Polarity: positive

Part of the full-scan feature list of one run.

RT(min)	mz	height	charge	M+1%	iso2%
16.87	405.309	6.5e1	-	-	-
16.87	367.303	6.1e1	-	-	-
16.87	399.309	6.1e1	-	-	-
16.87	434.366	4.9e1	-	-	-
16.87	511.382	4.7e1	-	-	-
16.87	349.284	4.6e1	-	-	-
16.87	830.621	3.5e1	-	-	-
16.88	650.612	1.3e2	-	-	-
16.88	640.537	1.1e2	-	-	-
16.88	624.609	1.0e2	-	-	-
16.88	465.399	1.0e2	-	-	-
16.88	701.555	9.5e1	-	-	-
16.88	682.606	8.9e1	-	-	-
16.88	513.394	8.4e1	-	-	-
16.88	380.320	7.8e1	-	-	-
16.88	583.467	7.7e1	-	-	-
16.88	540.145	7.4e1	-	-	-
16.88	405.305	6.9e1	-	-	-
16.88	704.666	6.8e1	-	-	-
16.88	706.679	6.0e1	-	-	-
16.88	644.468	5.8e1	-	-	-
16.88	514.411	5.5e1	-	-	-
16.88	426.387	5.4e1	-	-	-
16.88	801.578	4.8e1	-	-	-
16.88	539.403	4.7e1	-	-	-
16.88	619.413	4.6e1	-	-	-
16.88	359.231	3.9e1	-	-	-
16.89	535.481	1.2e2	-	-	-
16.89	504.426	1.0e2	-	-	-
16.89	539.515	1.0e2	-	-	-
16.89	498.492	8.0e1	-	-	-
16.89	688.638	7.3e1	-	-	-
16.89	448.371	6.4e1	-	-	-
16.89	403.293	6.0e1	-	-	-
16.89	377.290	5.1e1	-	-	-
16.89	395.325	5.1e1	-	-	-
16.90	619.561	1.2e2	-	-	-
16.90	633.570	1.2e2	-	-	-
16.90	581.552	1.2e2	-	-	-
16.90	511.485	8.7e1	-	-	-
16.90	788.573	5.3e1	-	-	-
16.90	355.286	4.9e1	-	-	-
16.90	541.537	4.8e1	-	-	-
16.90	402.280	4.1e1	-	-	-
16.90	513.510	4.0e1	-	-	-
16.90	521.459	9.4e1	-	-	-
16.90	585.480	9.0e1	-	-	-
16.90	726.617	9.0e1	-	-	-
16.90	596.478	7.6e1	-	-	-
16.90	586.427	6.6e1	-	-	-
16.90	705.660	5.1e1	-	-	-
16.90	720.710	4.6e1	-	-	-
16.91	630.573	1.3e2	-	-	-
16.91	542.421	1.2e2	-	-	-
16.91	507.440	1.2e2	-	-	-
16.91	561.485	1.2e2	-	-	-
16.91	641.522	9.0e1	-	-	-
16.91	597.591	6.9e1	-	-	-
16.91	697.575	6.4e1	-	-	-
16.91	581.450	6.1e1	-	-	-
16.91	500.399	5.7e1	-	-	-
16.91	417.292	5.5e1	-	-	-
16.91	354.288	5.3e1	-	-	-
16.91	229.135	3.5e1	-	-	-
16.92	700.557	1.3e2	-	-	-
16.92	540.524	1.3e2	-	-	-
16.92	621.578	1.2e2	-	-	-
16.92	543.430	1.0e2	-	-	-
16.92	491.400	9.5e1	-	-	-
16.92	366.311	9.0e1	-	-	-
16.92	502.414	7.4e1	-	-	-
16.92	665.643	6.4e1	-	-	-
16.92	790.566	5.7e1	-	-	-
16.92	421.335	5.1e1	-	-	-
16.92	747.536	5.1e1	-	-	-
16.92	718.688	4.3e1	-	-	-
16.92	763.508	4.3e1	-	-	-
16.92	716.671	4.2e1	-	-	-
16.93	478.422	1.1e2	-	-	-
16.93	699.568	8.2e1	-	-	-
16.93	474.377	6.8e1	-	-	-
16.93	727.595	6.6e1	-	-	-
16.93	675.629	6.4e1	-	-	-
16.93	717.550	6.2e1	-	-	-
16.93	582.473	5.9e1	-	-	-
16.93	313.227	5.8e1	-	-	-
16.93	421.343	5.4e1	-	-	-
16.93	625.615	4.8e1	-	-	-
16.93	382.320	4.2e1	-	-	-
16.94	553.521	1.1e2	-	-	-
16.94	603.542	9.4e1	-	-	-
16.94	688.629	8.7e1	-	-	-
16.94	369.310	4.7e1	-	-	-
16.95	466.409	1.1e2	-	-	-
16.95	598.498	1.0e2	-	-	-
16.95	464.408	9.2e1	-	-	-
16.95	371.289	9.1e1	-	-	-
16.95	683.565	7.6e1	-	-	-
16.95	291.248	5.8e1	-	-	-
16.95	434.355	4.6e1	-	-	-
16.95	834.591	4.4e1	-	-	-
16.95	769.467	1.3e2	1	54	-
16.95	759.195	1.1e2	-	-	-
16.95	613.501	1.1e2	-	-	-
16.95	624.619	9.8e1	-	-	-
16.95	595.582	9.6e1	-	-	-
16.95	397.332	6.4e1	-	-	-
16.95	761.195	5.4e1	-	-	-
16.95	811.435	5.3e1	-	-	-
16.95	412.361	3.6e1	-	-	-
16.96	556.431	1.4e2	-	-	-
16.96	698.576	1.3e2	-	-	-
16.96	465.390	1.1e2	-	-	-
16.96	591.543	1.1e2	-	-	-
16.96	658.606	9.7e1	-	-	-
16.96	755.629	5.7e1	-	-	-
16.96	707.469	4.7e1	-	-	-
16.96	352.299	4.6e1	-	-	-
16.96	497.365	4.0e1	-	-	-
16.97	605.542	1.4e2	-	-	-
16.97	630.562	1.3e2	-	-	-
16.97	509.461	1.1e2	-	-	-
16.97	451.377	1.1e2	-	-	-
16.97	450.386	8.8e1	-	-	-
16.97	744.559	8.0e1	-	-	-
16.97	583.577	7.0e1	-	-	-
16.97	420.348	5.0e1	-	-	-
16.97	691.667	4.5e1	-	-	-
16.97	499.489	4.1e1	-	-	-
16.98	447.348	9.6e1	-	-	-
16.98	349.287	3.5e1	-	-	-
16.99	506.451	1.4e2	-	-	-
16.99	664.633	1.1e2	-	-	-
16.99	544.455	1.0e2	-	-	-
16.99	708.155	1.0e2	-	-	-
16.99	559.468	9.5e1	-	-	-
16.99	709.151	8.9e1	-	-	-
16.99	719.209	7.5e1	-	-	-
16.99	569.563	7.4e1	-	-	-
16.99	611.598	6.2e1	-	-	-
16.99	723.121	4.6e1	-	-	-
17.00	660.608	1.3e2	-	-	-
17.00	667.154	9.9e1	-	-	-
17.00	712.609	9.5e1	-	-	-
17.00	669.150	5.9e1	-	-	-
17.00	403.299	5.1e1	-	-	-
17.00	395.327	4.9e1	-	-	-
17.01	612.505	1.4e2	-	-	-
17.01	703.547	1.1e2	-	-	-
17.01	669.540	7.1e1	-	-	-
17.01	557.452	1.3e2	-	-	-
17.01	322.302	8.0e1	-	-	-
17.01	193.158	7.0e1	-	-	-
17.01	211.166	6.6e1	-	-	-
17.01	384.342	6.4e1	-	-	-
17.01	266.168	6.1e1	-	-	-
17.01	541.535	5.6e1	-	-	-
17.01	660.470	5.0e1	-	-	-
17.01	716.691	4.8e1	-	-	-
17.01	679.676	4.2e1	-	-	-
17.02	558.469	1.3e2	-	-	-
17.02	545.457	1.2e2	-	-	-
17.02	649.618	9.6e1	-	-	-
17.02	555.439	9.0e1	-	-	-
17.02	462.382	7.9e1	-	-	-
17.02	435.358	7.9e1	-	-	-
17.02	352.305	7.0e1	-	-	-
17.02	500.389	6.2e1	-	-	-
17.02	674.467	4.2e1	-	-	-
17.03	684.564	1.4e2	-	-	-
17.03	521.466	1.3e2	-	-	-
17.03	678.651	1.2e2	-	-	-
17.03	519.441	1.1e2	-	-	-
17.03	599.489	1.0e2	-	-	-
17.03	525.497	9.9e1	-	-	-
17.03	408.349	9.2e1	-	-	-
17.03	481.434	9.0e1	-	-	-
17.03	682.582	8.4e1	-	-	-
17.03	407.326	8.3e1	-	-	-
17.03	367.306	5.9e1	-	-	-
17.03	716.667	5.8e1	-	-	-
17.03	433.346	5.7e1	-	-	-
17.04	466.420	1.3e2	-	-	-
17.04	527.420	1.2e2	-	-	-
17.04	746.551	1.0e2	-	-	-
17.04	473.358	1.0e2	-	-	-
17.04	647.596	1.0e2	-	-	-
17.04	477.403	8.8e1	-	-	-
17.04	623.610	8.3e1	-	-	-
17.04	497.468	7.8e1	-	-	-
17.04	516.435	7.6e1	-	-	-
17.04	448.374	7.1e1	-	-	-
17.04	539.418	6.3e1	-	-	-
17.04	719.523	5.6e1	-	-	-
17.05	581.561	1.2e2	-	-	-
17.05	530.436	1.2e2	-	-	-
17.05	673.575	1.1e2	-	-	-
17.05	559.468	1.0e2	-	-	-
17.05	597.485	1.0e2	-	-	-
17.05	631.575	8.6e1	-	-	-
17.05	583.451	8.2e1	-	-	-
17.05	688.643	8.1e1	-	-	-
17.05	688.525	7.4e1	-	-	-
17.05	790.568	6.6e1	-	-	-
17.05	514.506	5.5e1	-	-	-
17.05	251.181	3.7e1	-	-	-
17.06	455.399	1.3e2	-	-	-
17.06	504.430	1.2e2	-	-	-
17.06	533.466	1.0e2	-	-	-
17.06	610.170	9.4e1	-	-	-
17.06	393.312	9.3e1	-	-	-
17.06	611.509	9.0e1	-	-	-
17.06	583.584	7.8e1	-	-	-
17.06	486.380	7.5e1	-	-	-
17.06	505.425	1.2e2	-	-	-
17.06	567.544	1.2e2	-	-	-
17.06	643.539	1.1e2	-	-	-
17.06	525.500	9.4e1	-	-	-
17.06	713.600	8.1e1	-	-	-
17.06	470.448	8.0e1	-	-	-
17.06	644.478	7.4e1	-	-	-
17.06	763.512	6.3e1	-	-	-
17.06	782.657	4.6e1	-	-	-
17.07	640.545	1.4e2	-	-	-
17.07	629.525	1.3e2	-	-	-
17.07	499.387	1.1e2	-	-	-
17.07	453.396	9.3e1	-	-	-
17.07	436.372	9.3e1	-	-	-
17.07	500.409	7.7e1	-	-	-
17.07	704.672	7.4e1	-	-	-
17.07	663.461	7.1e1	-	-	-
17.07	611.618	6.3e1	-	-	-
17.07	514.517	4.5e1	-	-	-
17.07	772.214	4.5e1	-	-	-
17.07	773.207	4.3e1	-	-	-
17.07	798.630	4.1e1	-	-	-
17.08	478.417	1.3e2	-	-	-
17.08	603.532	1.2e2	-	-	-
17.08	517.425	1.2e2	-	-	-
17.08	699.585	1.1e2	-	-	-
17.08	509.469	1.1e2	-	-	-
17.08	627.515	1.1e2	-	-	-
17.08	569.450	1.1e2	-	-	-
17.08	273.163	1.1e2	-	-	-
17.08	638.633	1.1e2	-	-	-
17.08	515.409	1.0e2	-	-	-
17.08	583.475	9.1e1	-	-	-
17.08	399.293	7.0e1	-	-	-
17.08	354.285	6.7e1	-	-	-
17.08	313.233	6.6e1	-	-	-
17.08	291.248	6.2e1	-	-	-
17.08	732.529	6.1e1	-	-	-
17.08	694.696	5.6e1	-	-	-
17.08	680.683	5.2e1	-	-	-
17.08	412.374	4.7e1	-	-	-
17.08	762.195	3.9e1	-	-	-
17.09	516.425	9.7e1	-	-	-
17.09	671.554	9.6e1	-	-	-
17.09	541.431	9.2e1	-	-	-
17.09	380.316	9.1e1	-	-	-
17.09	411.348	8.0e1	-	-	-
17.09	665.649	7.5e1	-	-	-
17.09	383.325	6.4e1	-	-	-
17.09	556.562	6.0e1	-	-	-
17.09	513.508	4.5e1	-	-	-
17.10	424.359	1.4e2	-	-	-
17.10	495.447	1.2e2	-	-	-
17.10	613.509	1.1e2	-	-	-
17.10	671.534	9.7e1	-	-	-
17.10	655.540	8.7e1	-	-	-
17.10	425.363	8.7e1	-	-	-
17.10	408.343	8.1e1	-	-	-
17.10	395.324	8.1e1	-	-	-
17.10	402.282	6.7e1	-	-	-
17.10	511.379	6.0e1	-	-	-
17.10	434.364	5.8e1	-	-	-
17.11	503.410	1.1e2	-	-	-
17.11	467.416	9.6e1	-	-	-
17.11	447.345	9.4e1	-	-	-
17.11	454.425	9.2e1	-	-	-
17.11	415.287	9.0e1	-	-	-
17.11	616.448	8.5e1	-	-	-
17.11	726.614	8.4e1	-	-	-
17.11	497.471	8.3e1	-	-	-
17.11	514.423	7.9e1	-	-	-
17.11	784.627	6.3e1	-	-	-
17.11	675.497	6.1e1	-	-	-
17.11	745.560	6.0e1	-	-	-
17.11	653.650	4.8e1	-	-	-
17.11	349.281	4.5e1	-	-	-
17.12	557.446	1.3e2	-	-	-
17.12	684.577	1.3e2	-	-	-
17.12	543.433	1.2e2	-	-	-
17.12	498.481	1.1e2	-	-	-
17.12	513.403	1.1e2	-	-	-
17.12	690.654	1.0e2	-	-	-
17.12	568.456	1.0e2	-	-	-
17.12	744.549	7.2e1	-	-	-
17.12	705.502	7.0e1	-	-	-
17.12	484.479	7.0e1	-	-	-
17.12	426.384	6.9e1	-	-	-
17.12	460.368	6.8e1	-	-	-
17.12	434.356	5.7e1	-	-	-
17.12	322.287	4.3e1	-	-	-
17.12	542.552	4.2e1	-	-	-
17.12	377.302	4.2e1	-	-	-
17.12	557.438	1.3e2	-	-	-
17.12	466.414	1.3e2	-	-	-
17.12	642.570	1.3e2	-	-	-
17.12	530.443	1.2e2	-	-	-
17.12	544.463	1.2e2	-	-	-
17.12	450.389	1.1e2	-	-	-
17.12	668.577	1.1e2	-	-	-
17.12	610.163	7.2e1	-	-	-
17.12	471.354	6.0e1	-	-	-
17.12	433.339	5.1e1	-	-	-
17.12	385.293	4.9e1	-	-	-
17.12	674.483	4.6e1	-	-	-
17.13	491.411	1.2e2	-	-	-
17.13	464.401	1.2e2	-	-	-
17.13	381.313	8.2e1	-	-	-
17.13	403.298	7.1e1	-	-	-
17.13	369.311	5.2e1	-	-	-
17.13	430.322	4.3e1	-	-	-
17.14	674.622	1.3e2	1	61	99
17.14	599.494	1.3e2	-	-	-
17.14	585.480	1.1e2	-	-	-
17.14	449.369	1.1e2	-	-	-
17.14	481.429	1.1e2	-	-	-
17.14	502.411	9.8e1	-	-	-
17.14	658.612	9.6e1	-	-	-
17.14	417.303	8.5e1	-	-	-
17.14	498.487	8.2e1	-	-	-
17.14	617.454	7.9e1	-	-	-
17.15	624.614	1.4e2	-	-	-
17.15	537.493	1.3e2	-	-	-
17.15	539.510	1.3e2	-	-	-
17.15	584.478	1.3e2	-	-	-
17.15	503.402	1.3e2	-	-	-
17.15	429.309	8.7e1	-	-	-
17.15	583.458	8.3e1	-	-	-
17.15	649.618	8.2e1	-	-	-
17.15	660.482	6.9e1	-	-	-
17.15	533.346	6.1e1	-	-	-
17.16	609.585	1.3e2	-	-	-
17.16	613.502	1.1e2	-	-	-
17.16	439.383	1.0e2	-	-	-
17.16	533.466	9.6e1	-	-	-
17.16	453.402	8.7e1	-	-	-
17.16	394.332	8.4e1	-	-	-
17.16	720.701	5.1e1	-	-	-
17.17	629.536	1.1e2	-	-	-
17.17	473.355	1.1e2	-	-	-
17.17	449.367	9.9e1	-	-	-
17.17	513.394	9.8e1	-	-	-
17.17	672.619	8.7e1	-	-	-
17.17	611.599	7.7e1	-	-	-
17.17	541.526	6.9e1	-	-	-
17.17	639.640	6.4e1	-	-	-
17.17	554.424	6.2e1	-	-	-
17.17	816.614	3.7e1	-	-	-
17.17	452.396	1.4e2	-	-	-
17.17	507.445	1.3e2	-	-	-
17.17	371.284	8.8e1	-	-	-
17.17	437.362	8.6e1	-	-	-
17.17	354.278	6.3e1	-	-	-
17.17	336.291	5.6e1	-	-	-
17.17	570.585	4.7e1	-	-	-
17.17	369.304	4.4e1	-	-	-
17.17	705.683	4.2e1	-	-	-
17.18	684.576	1.4e2	-	-	-
17.18	504.432	1.4e2	-	-	-
17.18	601.492	1.4e2	-	-	-
17.18	561.491	1.3e2	-	-	-
17.18	530.434	1.2e2	-	-	-
17.18	627.526	1.2e2	-	-	-
17.18	478.422	1.1e2	-	-	-
17.18	616.459	1.1e2	-	-	-
17.18	516.432	1.0e2	-	-	-
17.18	568.452	9.9e1	-	-	-
17.18	462.387	9.9e1	-	-	-
17.18	641.535	9.3e1	-	-	-
17.18	514.415	6.9e1	-	-	-
17.18	377.308	4.6e1	-	-	-
17.19	558.475	1.3e2	-	-	-
17.19	658.604	1.3e2	-	-	-
17.19	459.337	1.2e2	-	-	-
17.19	415.292	1.2e2	-	-	-
17.19	513.405	1.1e2	-	-	-
17.19	747.517	1.1e2	-	-	-
17.19	623.599	1.1e2	-	-	-
17.19	511.480	1.1e2	-	-	-
17.19	447.345	9.2e1	-	-	-
17.19	467.413	8.8e1	-	-	-
17.19	744.555	7.8e1	-	-	-
17.20	626.535	1.3e2	-	-	-
17.20	559.470	1.1e2	-	-	-
17.20	397.331	8.9e1	-	-	-
17.20	737.545	7.3e1	-	-	-
17.20	460.366	7.1e1	-	-	-
